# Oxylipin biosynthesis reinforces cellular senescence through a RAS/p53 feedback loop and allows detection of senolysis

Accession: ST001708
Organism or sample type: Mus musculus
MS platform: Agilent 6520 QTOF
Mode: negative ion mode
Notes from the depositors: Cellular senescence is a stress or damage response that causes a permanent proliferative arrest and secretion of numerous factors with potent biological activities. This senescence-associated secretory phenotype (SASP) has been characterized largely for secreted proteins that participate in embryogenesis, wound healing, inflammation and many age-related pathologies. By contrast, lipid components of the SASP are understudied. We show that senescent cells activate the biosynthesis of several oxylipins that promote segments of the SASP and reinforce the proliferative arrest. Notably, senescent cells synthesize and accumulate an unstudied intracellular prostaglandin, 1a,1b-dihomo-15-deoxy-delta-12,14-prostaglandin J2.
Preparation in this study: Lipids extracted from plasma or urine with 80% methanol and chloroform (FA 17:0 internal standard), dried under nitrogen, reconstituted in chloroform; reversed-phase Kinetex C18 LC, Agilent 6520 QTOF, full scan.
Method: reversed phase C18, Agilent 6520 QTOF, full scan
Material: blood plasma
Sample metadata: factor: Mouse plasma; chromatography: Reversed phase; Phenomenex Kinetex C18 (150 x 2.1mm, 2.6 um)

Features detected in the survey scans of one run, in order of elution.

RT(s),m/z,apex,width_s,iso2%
1160,167.072,9.6e2,8,-
1161,983.021,1.0e3,55,-
1162,966.006,8.0e2,12,-
1164,141.088,1.4e3,11,-
1164,177.095,1.2e3,27,-
1164,153.092,1.2e3,13,-
1165,785.419,2.0e3,21,-
1165,414.295,1.7e3,27,-
1165,687.400,8.4e2,9,-
1166,125.095,7.4e2,18,-
1167,139.075,1.5e3,17,-
1168,239.201,2.2e3,17,-
1168,801.411,1.7e3,14,-
1168,383.221,9.8e2,6,-
1168,241.142,8.7e2,8,-
1168,811.439,8.2e2,10,-
1168,692.443,8.1e2,9,-
1170,378.915,9.4e2,18,-
1170,123.080,8.2e2,13,-
1171,309.184,1.3e3,13,-
1171,709.943,9.9e2,98,-
1171,743.616,9.5e2,14,-
1171,723.396,8.3e2,10,-
1172,393.301,8.9e2,17,-
1172,313.215,8.3e2,8,-
1173,96.961,1.0e3,10,-
1174,395.250,1.3e3,9,-
1175,101.003,1.7e3,53,-
1175,309.189,1.2e3,14,-
1175,131.070,8.5e2,20,-
1176,223.027,1.7e3,31,-
1177,200.121,1.1e3,15,-
1177,498.917,9.6e2,9,-
1177,817.424,9.5e2,14,-
1179,141.090,1.5e3,24,-
1179,281.249,1.2e3,9,-
1179,125.059,1.0e3,35,-
1180,801.426,1.4e3,5,-
1180,1036.998,1.1e3,8,-
1180,781.433,9.7e2,18,-
1180,439.308,9.3e2,6,-
1181,537.375,1.3e3,16,-
1181,279.225,8.1e2,12,-
1182,169.086,1.2e3,18,-
1182,137.059,8.9e2,12,-
1183,655.378,1.2e3,18,-
1183,229.178,1.2e3,19,-
1183,639.381,1.0e3,12,-
1183,451.335,7.3e2,6,-
1184,155.106,1.0e3,13,-
1184,145.053,7.8e2,18,-
1184,167.069,7.3e2,8,-
1185,321.175,1.1e3,19,-
1186,257.169,1.4e3,9,-
1186,200.120,1.1e3,25,-
1186,498.913,9.8e2,12,-
1186,799.440,9.7e2,10,-
1187,1122.007,9.3e2,7,-
1189,213.149,1.6e3,24,-
1189,687.392,1.5e3,14,-
1189,683.374,1.1e3,10,-
1189,815.430,7.8e2,9,-
1190,325.242,7.6e2,11,-
1191,111.044,1.4e3,28,-
1191,841.964,1.0e3,23,-
1191,693.973,7.5e2,33,-
1192,794.410,1.5e3,45,-
1192,313.220,9.9e2,11,-
1192,787.432,9.3e2,12,-
1192,298.247,9.2e2,5,-
1192,809.450,8.0e2,14,-
1192,871.487,7.4e2,14,-
1193,101.005,1.5e3,23,-
1195,378.915,1.0e3,5,-
1195,743.619,9.9e2,21,-
1195,249.961,9.4e2,17,-
1196,137.095,8.1e2,24,-
1197,153.091,1.4e3,14,-
1197,139.109,1.1e3,23,-
1197,93.032,7.7e2,9,-
1198,801.008,1.6e3,15,-
1198,309.207,1.1e3,10,-
1199,127.072,1.4e3,33,-
1201,800.013,2.3e3,21,-
1201,739.415,8.6e2,16,-
1202,169.086,1.4e3,28,-
1202,185.081,8.5e2,7,-
1203,157.085,8.6e2,40,-
1204,199.166,2.2e3,24,-
1204,768.867,1.2e3,8,-
1204,656.555,1.2e3,39,-
1207,363.180,9.0e2,10,-
1209,125.095,1.2e3,35,-
1210,766.384,1.3e3,33,-
1210,768.864,1.2e3,72,-
1211,241.212,8.3e2,12,-
1211,221.154,8.1e2,12,-
1211,89.024,7.4e2,7,-
1212,109.064,8.7e2,20,-
1213,249.965,1.3e3,16,-
1213,966.005,9.9e2,42,-
1213,841.964,9.9e2,35,-
1214,302.219,1.6e3,12,-
1214,410.335,1.5e3,9,-
1214,841.974,8.7e2,10,-
1215,170.944,2.1e3,18,-
1215,174.970,7.4e2,15,-
1216,655.548,2.1e3,100,-
1216,655.383,9.9e2,18,-
1216,171.102,9.3e2,8,-
1218,111.079,8.0e2,71,-
1218,407.308,7.6e2,7,-
1219,899.511,7.7e2,9,-
1220,268.953,1.6e3,46,-
1221,157.083,1.1e3,15,-
1221,137.093,9.9e2,18,-
1222,297.243,2.2e3,19,-
1222,794.409,1.9e3,24,-
1222,217.001,1.8e3,6,-
1222,321.181,9.8e2,10,-
1223,744.617,9.5e2,13,-
1223,131.069,8.3e2,12,-
1225,767.423,1.3e3,15,-
1226,111.045,1.7e3,58,-
1226,125.060,1.0e3,96,-
1226,197.152,1.0e3,15,-
1226,267.194,8.7e2,10,-
1227,125.094,1.1e3,37,-
1227,121.063,7.9e2,20,-
1228,433.329,2.4e3,21,-
1228,869.051,1.7e3,31,-
1228,743.625,1.0e3,7,-
1228,656.884,1.0e3,17,-
1228,498.914,1.0e3,6,-
1229,284.933,9.7e2,9,-
1230,141.090,1.6e3,66,-
1230,131.072,1.0e3,12,-
1231,375.274,2.4e3,21,-
1231,709.943,1.1e3,12,-
1231,548.416,1.0e3,18,-
1231,341.233,8.0e2,6,-
1232,127.073,1.6e3,34,-
1234,257.173,1.3e3,10,-
1234,743.619,1.3e3,35,-
1234,498.920,1.0e3,12,-
1234,673.371,9.3e2,12,-
1235,141.052,1.9e3,70,-
1235,171.103,9.7e2,14,-
1235,565.350,7.7e2,10,-
1237,727.436,1.3e3,9,-
1238,169.088,1.4e3,7,-
1238,227.197,1.2e3,9,-
1239,101.003,1.7e3,68,-
1239,97.029,1.4e3,48,-
1239,415.317,7.8e2,13,-
1239,423.329,7.8e2,14,-
1239,564.348,7.8e2,18,-
1240,213.150,1.8e3,19,-
1240,883.068,1.2e3,24,-
1240,685.373,1.0e3,12,-
1240,249.961,9.4e2,10,-
1241,434.333,7.7e2,20,-
1242,153.091,1.3e3,24,-
1242,143.067,7.5e2,8,-
1243,378.920,1.2e3,47,-
1243,299.255,9.9e2,5,-
1243,392.298,9.5e2,12,-
1243,966.000,8.4e2,22,-
1244,155.070,1.4e3,32,-
1244,155.105,1.2e3,17,-
1244,727.452,9.0e2,9,-
1245,284.933,8.0e2,16,-
1246,249.965,1.2e3,8,-
1246,625.380,1.0e3,12,-
1246,487.281,9.5e2,5,-
1248,153.092,1.3e3,16,-
1248,345.223,7.6e2,15,-
1249,199.167,2.2e3,18,-
1249,213.147,1.3e3,8,-
1249,779.427,7.6e2,12,-
1250,101.009,1.7e3,6,-
1250,169.085,1.4e3,13,-
1250,179.106,7.6e2,9,-
1251,211.133,1.2e3,11,-
1251,167.070,8.6e2,22,-
1251,159.067,7.7e2,7,-
1252,657.429,2.2e3,28,-
1252,200.121,1.6e3,15,-
1252,691.397,1.5e3,26,-
1252,841.459,7.6e2,6,-
1253,145.050,1.2e3,27,-
1253,259.241,9.5e2,12,-
1254,171.065,8.4e2,11,-
1255,813.445,9.6e2,18,-
1255,786.839,7.4e2,10,-
1257,184.178,7.5e2,9,-
1258,487.289,9.8e2,8,-
1258,737.437,9.1e2,14,-
1260,423.344,2.5e3,12,-
1260,127.072,1.5e3,24,-
1260,109.065,8.3e2,30,-
1260,143.034,8.2e2,18,-
1261,677.402,9.5e2,18,-
1262,301.217,1.1e3,6,-
1264,141.088,1.5e3,6,-
1265,653.410,2.3e3,26,-
1265,242.220,1.3e3,49,-
1265,485.304,7.6e2,12,-
1265,769.862,7.6e2,7,-
1266,155.105,9.9e2,9,-
1267,167.105,9.7e2,11,-
1268,185.190,2.5e3,25,-
1268,416.309,2.0e3,42,-
1268,362.238,1.5e3,9,-
1268,603.279,1.2e3,12,-
1268,257.167,1.2e3,11,-
1268,983.019,9.5e2,21,-
1268,841.969,9.3e2,49,-
1269,115.039,1.6e3,65,-
1269,211.134,9.8e2,8,-
1269,479.088,9.6e2,28,-
1270,581.455,1.3e3,9,-
1270,96.960,1.2e3,94,-
1270,143.072,8.7e2,11,-
1271,717.092,1.6e3,17,-
1271,656.551,1.4e3,12,-
1271,765.443,9.5e2,7,-
1271,677.410,8.6e2,8,-
1271,711.414,7.7e2,15,-
1272,514.893,7.8e2,29,-
1274,801.431,1.1e3,9,-
1275,581.451,1.4e3,17,-
1276,141.087,1.4e3,10,-
1276,261.222,1.1e3,24,-
1276,143.034,8.4e2,11,-
1276,693.971,7.9e2,18,-
1276,301.216,7.5e2,6,-
1277,770.425,2.2e3,11,-
1277,249.963,1.4e3,11,-
1277,200.119,1.2e3,18,-
1277,654.414,9.7e2,37,-
1278,409.330,1.6e3,12,-
1278,284.933,1.2e3,21,-
1278,139.039,7.6e2,20,-
1279,153.091,1.2e3,21,-
1279,153.056,9.4e2,10,-
1280,498.918,1.0e3,18,-
1280,363.943,7.9e2,15,-
1281,213.151,1.4e3,8,-
1281,221.153,9.1e2,12,-
1282,169.085,1.2e3,11,-
1282,157.083,1.1e3,23,-
1282,145.053,1.1e3,11,-
1283,769.428,1.9e3,14,-
1283,217.002,1.2e3,12,-
1283,416.212,1.1e3,30,-
1283,738.349,1.1e3,12,-
1283,656.887,8.9e2,13,-
1284,171.065,9.7e2,13,-
1285,155.104,9.7e2,12,-
1286,329.247,2.5e3,11,-
1286,709.948,9.1e2,9,-
1287,137.060,9.2e2,35,-
1288,129.058,1.9e3,9,-
1288,157.086,1.2e3,12,-
1289,1036.994,1.1e3,23,-
1289,915.525,1.0e3,16,-
1289,249.961,9.4e2,16,-
1290,169.088,1.1e3,11,-
1290,267.215,9.5e2,7,-
1290,184.178,8.2e2,30,-
1291,115.037,1.3e3,11,-
1291,174.967,1.3e3,27,-
1291,167.070,9.0e2,28,-
1292,983.008,9.4e2,8,-
1292,273.140,7.8e2,7,-
1292,804.449,7.3e2,18,-
1293,127.072,1.5e3,13,-
1293,269.244,1.4e3,8,-
1293,768.863,1.2e3,41,-
1295,213.147,1.8e3,10,-
1295,681.303,9.3e2,7,-
1295,418.324,7.7e2,18,-
1297,409.328,1.1e3,18,-
1298,216.935,7.7e2,27,-
1299,183.064,8.7e2,12,-
1302,125.096,9.2e2,33,-
1302,139.039,7.9e2,10,-
1303,133.051,7.8e2,22,-
1303,423.326,7.5e2,15,-
1304,425.327,1.2e3,5,-
1304,1037.001,1.2e3,26,-
1304,200.119,1.2e3,9,-
1304,672.273,1.1e3,30,-
1306,304.235,1.1e3,31,-
1306,157.086,8.3e2,21,-
1307,194.989,2.5e3,14,-
1307,685.587,1.1e3,61,-
1307,699.331,1.1e3,14,-
1307,492.359,8.5e2,12,-
1307,708.647,7.5e2,12,-
1309,123.080,1.1e3,19,-
1309,89.024,9.2e2,52,-
1310,491.358,2.4e3,28,-
1310,673.270,1.7e3,27,-
1310,241.213,1.2e3,8,-
1310,911.097,1.1e3,39,-
1310,457.077,1.0e3,21,-
1310,939.530,7.8e2,11,-
1310,966.001,7.6e2,29,-
1311,267.227,2.2e3,6,-
1312,179.107,7.7e2,18,-
1312,268.232,7.4e2,13,-
1313,698.321,2.3e3,33,-
1313,281.249,2.0e3,12,-
1313,194.986,1.9e3,9,-
1314,141.052,1.8e3,73,-
1314,171.100,8.7e2,13,-
1315,1112.983,1.1e3,70,-
1318,268.954,1.9e3,19,-
1318,1055.952,1.3e3,15,-
1318,174.970,1.0e3,17,-
1319,269.245,1.6e3,10,-
1319,269.143,8.1e2,12,-
1319,417.214,7.8e2,12,-
1320,681.299,1.6e3,12,-
1320,221.152,1.1e3,15,-
1320,461.117,7.3e2,16,-
1323,223.026,2.2e3,16,-
1323,127.073,1.8e3,11,-
1323,409.321,1.1e3,12,-
1324,96.959,1.0e3,9,-
1325,855.534,8.5e2,10,-
1325,769.867,7.5e2,22,-
1327,284.931,1.3e3,46,-
1327,89.023,1.2e3,16,-
1328,321.176,1.2e3,11,-
1328,892.537,1.1e3,14,-
1328,373.203,9.5e2,10,-
1328,848.569,9.1e2,8,-
1328,597.398,9.0e2,8,-
1328,770.865,8.6e2,88,-
1328,919.553,8.4e2,6,-
1329,91.023,1.8e3,35,-
1329,121.032,8.9e2,9,-
1329,84.011,8.5e2,20,-
1330,433.331,1.9e3,17,-
1330,143.067,1.6e3,6,-
1330,193.155,8.5e2,16,-
1331,762.621,1.2e3,12,-
1331,822.445,1.1e3,36,-
1331,525.368,9.2e2,11,-
1331,753.476,9.0e2,10,-
1331,656.884,8.0e2,24,-
1332,101.003,1.5e3,34,-
1332,455.307,1.2e3,5,-
1332,225.126,9.0e2,9,-
1332,223.164,9.0e2,11,-
1333,153.055,1.3e3,8,-
1334,891.531,1.9e3,13,-
1334,383.236,1.4e3,4,-
1334,171.100,1.3e3,10,-
1335,169.086,2.1e3,12,-
1335,197.962,1.3e3,12,-
1335,245.143,9.1e2,10,-
1335,493.381,8.9e2,8,-
1336,727.589,1.8e3,10,-
1336,165.124,1.2e3,13,-
1336,147.069,8.0e2,23,-
1337,685.585,2.3e3,27,-
1337,229.177,1.9e3,7,-
1337,217.002,1.3e3,19,-
1337,485.287,1.2e3,11,-
1337,411.313,1.1e3,7,-
1337,463.011,9.8e2,33,-
1337,739.523,9.5e2,11,-
1337,473.276,9.0e2,9,-
1337,915.559,8.8e2,9,-
1337,461.117,8.5e2,17,-
1338,267.220,1.6e3,7,-
1338,423.328,1.3e3,12,-
1338,135.046,7.8e2,8,-
1339,127.071,2.4e3,20,-
1339,195.136,2.1e3,13,-
1339,167.070,1.3e3,15,-
1340,382.230,2.3e3,14,-
1341,139.039,1.3e3,41,-
1341,284.933,1.2e3,16,-
1341,507.387,9.7e2,21,-
1343,749.397,8.3e2,12,-
1344,99.009,2.1e3,61,-
1344,509.404,1.4e3,10,-
1344,151.076,1.4e3,24,-
1344,197.965,1.3e3,8,-
1344,109.030,9.4e2,10,-
1345,409.327,2.1e3,30,-
1345,157.050,1.3e3,21,-
1345,181.082,9.3e2,7,-
1345,184.178,8.5e2,23,-
1346,321.174,1.9e3,40,-
